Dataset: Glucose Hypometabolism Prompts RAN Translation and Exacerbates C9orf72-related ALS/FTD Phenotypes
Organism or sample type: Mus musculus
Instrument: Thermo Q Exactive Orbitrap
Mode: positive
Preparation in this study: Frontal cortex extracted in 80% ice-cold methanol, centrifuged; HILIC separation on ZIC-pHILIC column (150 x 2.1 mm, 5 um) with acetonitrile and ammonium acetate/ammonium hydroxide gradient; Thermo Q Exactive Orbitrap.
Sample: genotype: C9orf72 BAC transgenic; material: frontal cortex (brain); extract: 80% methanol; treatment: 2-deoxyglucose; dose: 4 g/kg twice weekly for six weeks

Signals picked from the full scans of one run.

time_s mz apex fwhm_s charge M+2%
862 290.268 4.6e4 179 - -
862 260.171 4.4e4 15 - -
863 376.999 1.4e5 13 - -
863 217.107 5.2e4 112 - -
865 389.344 9.3e4 352 - -
866 372.215 7.7e4 16 - -
866 285.069 3.7e4 10 - -
867 81.045 5.6e5 77 - -
867 218.149 1.6e5 17 1 -
867 183.110 8.2e4 14 - -
868 162.125 9.2e4 17 - -
868 161.135 8.7e4 15 - -
868 161.137 5.1e4 13 - -
870 291.081 1.3e5 12 - -
870 72.081 9.6e4 33 - -
870 313.063 5.6e4 13 - -
871 249.071 2.5e5 13 1 -
871 174.112 4.1e4 320 - -
872 271.053 4.1e4 12 - -
875 308.019 6.3e4 14 - -
876 152.099 3.4e4 320 - -
880 606.083 1.9e5 14 1 -
880 124.058 1.1e5 370 - -
880 163.126 3.7e4 37 - -
882 142.938 9.6e4 14 - -
882 183.965 7.7e4 14 - -
882 466.012 7.2e4 20 - -
882 323.090 4.6e4 38 - -
882 166.049 4.2e4 172 - -
882 164.920 3.6e4 16 - -
883 194.048 3.2e5 13 1 -
883 205.104 1.3e5 33 - -
883 360.011 7.0e4 13 - -
883 355.056 5.0e4 12 - -
883 122.027 3.6e4 43 - -
884 251.069 3.9e4 20 - -
884 212.105 3.5e4 31 - -
885 233.914 3.6e4 48 - -
889 195.122 2.2e5 85 - -
889 212.149 6.3e4 77 - -
